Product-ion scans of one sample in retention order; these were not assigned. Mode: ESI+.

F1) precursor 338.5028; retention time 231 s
>50%	110.0437,129.0774
10-50%	70.0321,84.0496,104.0235,120.0544,130.0616,136.0536,147.0893,217.1170,226.1404,231.1045,244.1509,266.1466
<10%	85.0527,95.0307,98.9457,111.0476,112.0588,138.0408,142.0631,155.0661,156.0522,157.0838,165.0536,175.0993,176.0999,182.0927,185.0794,226.1087,240.1148,245.1103,249.1229,274.9618,292.9724,313.1778

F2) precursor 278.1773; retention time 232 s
>50%	91.0242,105.0414,117.0430,191.0662,205.0824,218.0919,233.1160
10-50%	84.0494,115.0271,129.0445,155.0629,178.0572,179.0648,192.0715,193.0815,203.0668,204.0744,217.0842,219.0959,278.1766
<10%	103.0256,106.0458,118.0472,128.0370,141.0459,153.0469,156.0656,165.0495,180.0692,190.0592,202.0598,206.0860,207.0979,216.0761,231.1024,234.1204

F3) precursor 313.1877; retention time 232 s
>50%	313.1868
10-50%	70.0311,84.0496,110.0430,120.0538,129.0766,271.1387
<10%	83.0285,84.0119,86.0671,91.0245,93.0157,95.0298,98.9455,103.0238,111.0475,112.0594,115.0600,116.9561,120.0277,130.0388,132.0566,136.0518,155.0656,156.0530,157.0823,166.0667,172.0564,183.1274,193.1164,197.0844,209.0696,212.0964,221.1192,237.1209,255.0879

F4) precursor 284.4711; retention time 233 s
>50%	110.0438
10-50%	70.0314,156.0552,167.0390,185.0519,211.1009,228.1280,231.1062,235.1030,238.0821
<10%	84.0129,84.0493,93.0150,95.0313,98.9467,111.0473,112.0582,115.0590,120.0536,129.0779,130.0390,136.0532,138.0412,141.0792,162.0804,167.0715,169.0790,185.0827,194.0717,207.1080,212.1051,213.0496,217.0918,239.0835,249.1292,253.1131

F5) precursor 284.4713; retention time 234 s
>50%	110.0434
10-50%	70.0307,84.0493,120.0540,156.0547,162.0786,167.0389,169.0810,185.0515,211.1015,228.1291,235.1042
<10%	82.0214,86.0656,93.0137,95.0302,111.0437,112.0592,115.0600,129.0763,130.0414,138.0413,166.0380,176.0987,185.0856,186.0541,194.0738,207.1049,212.1053,213.0509,217.0920,231.1086,236.1065,238.0828,249.1309,253.1158

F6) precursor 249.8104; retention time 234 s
>50%	70.0318,110.0438,231.1080
10-50%	83.0282,84.0501,86.0655,95.0291,98.9444,112.0117,112.0583,115.0604,120.0526,124.0607,129.0795,130.9755,149.0349,156.0532,162.0815,175.0979,176.0984,203.1116,209.1243,221.1217,232.1103
<10%	68.0147,93.0140,120.0327,121.0031,132.0559,136.0514,139.0250,148.9878,159.0718,207.0965,222.1428,238.1476

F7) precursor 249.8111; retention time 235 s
>50%	70.0314,110.0436,231.1076
10-50%	84.0499,86.0648,95.0313,112.0120,112.0590,115.0603,120.0559,129.0768,130.9762,149.0389,162.0785,176.0975,183.1315,195.0954,221.1235,232.1108,238.1483
<10%	71.0361,91.0237,124.0589,148.0602,148.9889,149.0802,155.0690,156.0519,167.0960,175.0974,177.0571,192.0930,205.1022,211.1060,227.1407,237.1205

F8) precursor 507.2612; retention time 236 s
>50%	505.3304
10-50%	70.0315,86.0654,110.0436,116.0432,120.0545,129.0765,136.0509,226.1405
<10%	84.0494,102.0265,104.0250,127.0625,130.0225,130.0422,147.0517,147.0889,155.0602,156.0547,169.1124,175.0677,175.0995,183.1289,189.0679,195.0666,197.1097,201.1087,217.1162,227.0884,229.1399,231.1055,233.1147,244.1510,245.1127,261.1091,481.2393

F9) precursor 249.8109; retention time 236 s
>50%	110.0430,231.1079
10-50%	70.0318,84.0490,86.0635,95.0303,112.0607,115.0586,120.0559,124.0635,129.0770,130.9754,149.0369,156.0548,167.0980,176.0962
<10%	111.0489,122.0424,136.0479,140.0585,148.0580,157.0822,162.0825,170.0381,179.0960,191.0912,192.0927,194.1111,195.0854,205.1041,207.0904,210.0180,232.1092,235.1022,237.1183,238.1491

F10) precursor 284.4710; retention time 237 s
>50%	110.0437
10-50%	70.0308,84.0502,120.0539,129.0780,156.0537,211.1024,228.1287,235.1028
<10%	83.0292,84.0141,86.0654,91.0248,93.0150,111.0471,112.0604,115.0595,130.0412,136.0528,141.0764,150.0445,152.0477,157.0537,159.0691,162.0809,166.0411,169.0765,176.0996,185.0502,185.0826,195.0704,207.1049,212.1063,217.0922,231.1064,253.1146

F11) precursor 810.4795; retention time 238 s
>50%	229.1384
10-50%	183.1293,211.1263,230.1418,372.1839,439.2854,469.2397
<10%	70.0317,86.0654,184.1327,344.1882,373.1859,440.2864,441.2431,470.2429,471.2470,554.3317,582.3245,583.3301

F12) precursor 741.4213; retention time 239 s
>50%	255.0989,283.0951,380.1526
10-50%	227.1003,284.0987,381.1563,493.2387
<10%	86.0659,120.0555,136.0512,183.1299,211.1261,229.1389,231.1543,244.1136,244.1504,256.1019,285.1034,382.1587,441.3023,465.2456,466.2448,494.2415,606.3281,739.4113

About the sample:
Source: Paenibacillus
Acquired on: impact HD
Sample: time: 48 h; material: bacterial culture extract; medium: Nutrient Broth
Dataset: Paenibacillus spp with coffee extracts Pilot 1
